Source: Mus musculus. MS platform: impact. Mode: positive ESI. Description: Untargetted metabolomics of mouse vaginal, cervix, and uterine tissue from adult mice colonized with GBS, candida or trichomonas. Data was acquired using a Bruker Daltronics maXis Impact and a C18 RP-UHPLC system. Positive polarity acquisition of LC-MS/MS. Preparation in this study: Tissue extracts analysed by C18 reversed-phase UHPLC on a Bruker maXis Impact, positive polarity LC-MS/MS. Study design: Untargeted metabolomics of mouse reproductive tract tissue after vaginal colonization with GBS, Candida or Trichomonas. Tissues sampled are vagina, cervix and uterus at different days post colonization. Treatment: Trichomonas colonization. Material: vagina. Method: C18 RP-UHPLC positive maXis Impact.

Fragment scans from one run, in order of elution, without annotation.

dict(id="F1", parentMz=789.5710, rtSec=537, mass=[789.5725,787.5542,605.5585,416.2934,415.2878,397.2727,358.2906,357.2802,184.0741], int=[10000,185,129,63,288,185,170,120,74])

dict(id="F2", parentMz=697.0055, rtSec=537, mass=[695.4694,694.5807,694.4685,693.5399,693.4666,679.4676,622.4235,621.4271,563.3856,550.8852,506.3567,505.3486,448.2969,447.2985,389.2563,371.2517,331.2081,313.2052,233.1759,186.1263,175.1345,157.1055,117.0922], int=[4363,1918,7905,1294,10000,1658,1069,1760,1719,801,1610,3918,1055,3418,2664,904,1986,1035,870,2288,1548,1315,2198])

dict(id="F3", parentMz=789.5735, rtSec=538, mass=[789.5736,787.5603,787.4539,786.5338,606.5641,605.5531,603.5509,433.3007,416.2856,415.2885,397.2748,358.2855,357.2808,226.9550,184.0769], int=[10000,477,52,110,76,269,73,119,141,261,307,206,98,62,187])

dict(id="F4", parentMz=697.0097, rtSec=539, mass=[695.4800,694.5808,694.4724,693.4642,680.4761,679.4692,621.4218,564.3832,563.3812,545.3676,505.3428,448.2957,447.3010,445.2796,390.2597,389.2572,339.2747,313.2028,233.1763,227.1356,226.9546,211.0970,186.1277,175.1356,157.1271,157.1049,117.0928,115.0783,101.0999], int=[4023,3401,10000,7593,1532,2507,2239,2306,3635,1532,5068,1566,5674,1718,1498,2947,1515,1616,1919,1683,2507,1532,1970,3955,1566,3772,3384,2761,1532])

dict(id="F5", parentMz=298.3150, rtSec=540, mass=[298.3145,184.8917,71.0878], int=[10000,1070,242])

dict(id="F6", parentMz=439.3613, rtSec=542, mass=[439.3658,437.4006,437.3491,436.4006,436.3281,283.2138,269.2309,245.1896,233.1598,219.1365,177.1294,149.0965,135.1189,133.1030,123.1189,123.0827,121.1031], int=[10000,4292,729,7295,476,439,481,423,486,592,444,465,407,592,877,433,735])

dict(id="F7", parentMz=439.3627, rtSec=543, mass=[439.3637,437.4014,437.2235,436.3985,436.3244,436.2941,233.1939], int=[5659,4678,763,10000,540,516,499])

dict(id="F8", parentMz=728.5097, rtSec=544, mass=[728.5079,726.5981,726.4880,725.5656,725.4800,724.9808,699.9847,599.4371,505.3510,389.2553,388.8598,320.8686,252.8747,233.1773,226.9538,157.1215], int=[10000,105,233,228,500,422,104,244,141,132,149,198,128,121,142,101])

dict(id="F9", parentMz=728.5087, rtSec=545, mass=[728.5079,726.5116,726.4680,725.9773,725.4854,725.4122,724.9809,691.5016,661.4342,600.4370,599.4451,563.3983,506.3334,505.3477,447.2939,388.8543,320.8710,252.8795,233.1772,226.9560,197.1204,186.1262,175.1363,159.1207,157.1263,117.0937,99.0837], int=[10000,112,105,103,202,71,373,98,76,87,117,77,64,79,69,100,153,213,108,110,72,153,133,72,89,151,76])

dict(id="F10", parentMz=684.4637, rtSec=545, mass=[684.4642,682.4917,682.4081,681.9561,681.4592,680.9481,661.4703,226.9542,158.9641], int=[10000,581,428,515,1328,1354,565,353,316])

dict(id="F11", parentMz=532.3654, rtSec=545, mass=[530.4930,530.4234,184.8849,158.9649], int=[10000,9912,8352,9304])

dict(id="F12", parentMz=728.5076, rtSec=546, mass=[728.5084,725.4876,724.9802,679.4741,599.4438,563.3857,505.3404,447.2982,389.2539,331.2101,313.1992,215.1497,186.1288,175.1343,117.0925], int=[10000,135,135,69,124,74,170,130,59,80,57,52,68,143,91])

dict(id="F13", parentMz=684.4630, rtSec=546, mass=[684.4611,682.5226,682.4702,681.9668,681.4586,680.9489,661.9683,661.4567,505.3382,310.2387,226.9510,216.9219,184.0739,87.0449], int=[10000,373,254,458,1431,1102,263,492,215,283,252,257,257,373])

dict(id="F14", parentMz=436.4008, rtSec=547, mass=[436.3981,434.3838,252.8783,184.8900], int=[10000,511,573,1804])

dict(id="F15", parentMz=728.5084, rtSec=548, mass=[728.5081,724.9745,679.4706,563.3837,505.3432,447.2988,389.2545,186.1262,175.1363,157.1065,117.0924], int=[10000,59,73,81,105,138,114,64,51,51,119])

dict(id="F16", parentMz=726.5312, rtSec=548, mass=[724.9772,724.4937,724.4094,723.4799,723.4085,679.4709,661.4540,621.4237,564.3851,563.3857,505.3484,503.3329,448.3030,447.2963,390.2568,389.2557,371.2451,331.2220,320.8772,313.2032,255.1619,233.1786,226.9530,186.1254,176.1415,175.1345,117.0927,99.0822,87.0455], int=[6416,4333,3101,1818,4727,2617,2629,5859,1945,5044,4917,1626,1626,10000,1473,5757,1473,2122,1792,2693,1550,4028,2644,4714,1449,5259,6899,1957,1423])

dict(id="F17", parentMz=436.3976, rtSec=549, mass=[436.3977,434.3842,184.8916,129.9917], int=[10000,704,1443,215])

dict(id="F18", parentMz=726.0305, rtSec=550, mass=[724.5114,724.4747,723.5051,723.4711,723.4000,691.4981,680.4725,679.4694,622.4232,621.4291,564.3859,563.3865,506.3414,505.3427,448.2875,447.2964,389.2575,371.2398,337.1070,331.2105,320.8690,233.1803,226.9535,215.1462,186.1268,175.1344,157.1246,157.1061,117.0918,115.0782], int=[3809,4841,2427,2064,3591,2180,2588,3896,2180,7920,2893,5903,2079,7705,2485,10000,7935,2136,3313,4026,3562,3066,2296,1976,6992,5625,3662,2776,6772,2239])

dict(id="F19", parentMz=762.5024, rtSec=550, mass=[760.5811,760.5139,759.5516,730.5213,730.0129,729.5100,729.0095,728.5066,728.0015,362.9333,226.9541,216.9249,184.0753,158.9653], int=[365,415,841,807,1399,2510,7671,10000,377,303,2178,695,818,331])

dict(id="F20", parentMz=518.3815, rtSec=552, mass=[474.3254,473.3246,451.3760,419.2682,418.2647,417.2607,363.2043,362.2014,361.1981,305.1329,249.0728], int=[958,3179,301,304,1882,5508,323,2600,10000,2563,312])

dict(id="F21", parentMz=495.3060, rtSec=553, mass=[495.3062,493.4337,493.3449,492.4339,492.3741,477.4321,476.4290,363.2088,270.3200,242.2857,226.9549,184.8917,158.9659,90.9768,71.0868], int=[10000,77,98,76,66,69,264,85,109,136,121,171,171,78,82])

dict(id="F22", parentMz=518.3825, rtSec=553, mass=[474.3272,473.3239,451.3794,418.2642,417.2607,363.2015,362.2007,361.1977,306.1379,305.1334,249.0692], int=[1013,2622,343,1829,6040,312,2549,10000,410,2299,382])

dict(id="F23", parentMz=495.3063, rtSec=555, mass=[495.3065,493.4664,492.4435,477.4344,476.4328,270.3174,252.8784,242.2864,226.9537,184.8911,158.9681,90.9779,85.1034], int=[10000,405,302,474,991,562,300,507,793,700,1245,526,295])

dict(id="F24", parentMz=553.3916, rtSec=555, mass=[553.3879,551.6391,551.3989,551.3529,550.6383,550.4752,534.4813,216.9270,158.9667,142.9393,90.9797], int=[10000,1578,549,456,4880,699,854,404,559,456,440])

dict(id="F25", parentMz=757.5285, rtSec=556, mass=[757.5289,756.0254,755.5289,754.5240,727.4955,563.3901,505.3412,389.2573,352.9049,226.9563,216.9267,184.0728,117.0929,90.9790], int=[10000,147,377,483,116,174,119,149,142,433,186,159,117,97])

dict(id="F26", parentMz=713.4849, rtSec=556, mass=[713.4828,711.4909,711.0080,710.4994,645.4648,643.4320,313.2069,226.9554,87.0456], int=[10000,515,363,416,241,387,241,505,238])

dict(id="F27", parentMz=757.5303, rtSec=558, mass=[757.5289,755.5856,755.4958,754.5720,737.5093,679.4580,621.4191,563.3834,505.3424,447.2968,389.2597,331.2105,233.1759,226.9573,186.1253,175.1330,157.1246,157.1026,117.0906], int=[10000,68,54,53,62,62,78,95,154,125,109,52,75,100,56,78,66,61,112])

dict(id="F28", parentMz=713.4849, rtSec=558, mass=[713.4836,711.5148,710.6164,710.4720,709.9708,690.4791,640.4976,415.3178,414.3079,226.9582,218.9286,158.9661], int=[10000,315,253,364,446,377,209,182,217,402,175,186])

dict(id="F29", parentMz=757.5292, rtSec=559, mass=[757.5290,755.5744,737.5114,679.4705,621.4318,563.3822,506.3431,505.3416,448.3070,447.2980,389.2570,226.9541,186.1244,175.1351,157.1060,117.0922], int=[10000,53,78,73,77,119,56,142,50,135,93,56,65,102,56,130])

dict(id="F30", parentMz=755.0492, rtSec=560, mass=[753.4940,752.5287,751.5198,738.5009,737.5103,680.4734,679.4689,622.4291,621.4295,564.3847,563.3832,506.3405,505.3411,448.3012,447.2997,389.2568,331.2138,233.1768,226.9532,215.1467,186.1279,175.1339,157.1255,157.1059,117.0938], int=[2023,4841,4463,2188,3743,2225,5361,2529,4880,2377,7549,1782,10000,2996,6802,6475,2061,3008,3806,2301,6904,2578,3362,2377,6396])

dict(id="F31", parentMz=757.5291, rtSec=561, mass=[757.5292,737.5150,679.4700,621.4242,563.3855,505.3415,447.2986,389.2563,186.1261,175.1351,157.1061,117.0926], int=[10000,52,81,70,83,113,133,113,66,83,76,81])

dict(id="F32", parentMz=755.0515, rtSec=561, mass=[753.5478,752.5359,751.5199,738.5172,737.5199,680.4735,679.4675,677.4518,622.4274,621.4237,563.3843,506.3437,505.3412,448.2990,447.2979,390.2594,389.2546,371.2522,331.2175,313.2047,291.2227,244.1672,233.1776,226.9539,215.1491,186.1274,175.1363,157.1054,117.0937], int=[2242,2678,4910,3442,3037,2837,7915,1670,2847,4944,8364,3184,10000,3206,8384,2085,6523,2478,2871,2815,1592,1749,3677,2377,2377,5249,6245,3442,6680])

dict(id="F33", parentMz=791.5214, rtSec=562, mass=[789.5797,759.0353,758.5329,758.0311,757.5294,757.0223,606.5580,605.5543,320.8686,226.9541], int=[475,1505,4365,7915,10000,451,346,715,449,844])

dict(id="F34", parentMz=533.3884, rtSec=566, mass=[533.3879,531.3923,488.3514,487.3413,467.3145,431.2747,376.2187,375.2138,319.1550,226.9538,184.8923,158.9673,90.9766], int=[10000,7158,401,1395,375,1279,638,2499,390,1035,736,1537,790])

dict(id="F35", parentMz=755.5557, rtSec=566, mass=[753.5046,752.6343,752.5245,752.4632,752.0317,751.5259,737.5165,720.4974,718.5187,681.4663,679.4647,621.4244,564.3840,563.3896,506.3475,505.3360,447.2943,389.2528,387.2396,371.2504,331.2118,233.1775,226.9518,216.9258,186.1276,175.1364,158.9664,157.1069,115.0780,99.0806], int=[5523,3170,9609,5327,3727,4609,4445,4936,3432,2973,3987,6078,3007,4673,3300,5064,10000,7877,3823,3105,4413,3922,7909,3791,2973,3595,5654,3432,5686,3400])

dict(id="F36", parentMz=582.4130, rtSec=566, mass=[582.4097,580.4251,579.4127,310.8432,252.8794,242.8561,226.9545,200.9559,184.8905,158.9686,90.9768], int=[10000,1014,571,302,402,310,774,413,468,394,317])

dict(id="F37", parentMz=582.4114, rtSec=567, mass=[582.4124,580.9009,580.4859,580.4187,579.4412,558.0267,310.8398,226.9555,184.8926,158.9628,128.9528,90.9779], int=[10000,253,366,487,453,356,431,594,415,409,300,297])

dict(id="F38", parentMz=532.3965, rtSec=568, mass=[532.3964,530.4538,529.3918,487.3415,467.3225,432.2807,431.2778,376.2209,375.2125,319.1524,226.9536,184.8910,158.9637,90.9765], int=[5151,1270,1132,3191,2942,1947,7415,2554,10000,2444,2734,1878,4780,1934])

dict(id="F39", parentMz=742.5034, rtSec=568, mass=[742.5034,740.5718,739.5666,739.5089,720.0085,719.5082,679.4747,467.3195,447.2967,362.9265,336.9281,265.9633,233.1753,226.9532,200.9536,158.9648,129.9906,128.9551,87.0466], int=[10000,833,478,356,193,244,228,241,261,176,224,304,180,406,189,241,248,252,239])

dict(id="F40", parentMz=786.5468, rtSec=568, mass=[786.5511,784.6053,784.5053,783.5571,758.0231,757.5314,717.5140,679.4730,621.4191,605.5585,603.5419,505.3361,447.3015,389.2535,388.8588,320.8640,243.9471,226.9545,184.0747,175.1345,117.0927,90.9780], int=[10000,261,135,249,102,136,155,125,105,93,100,123,133,105,85,155,110,430,112,99,185,109])
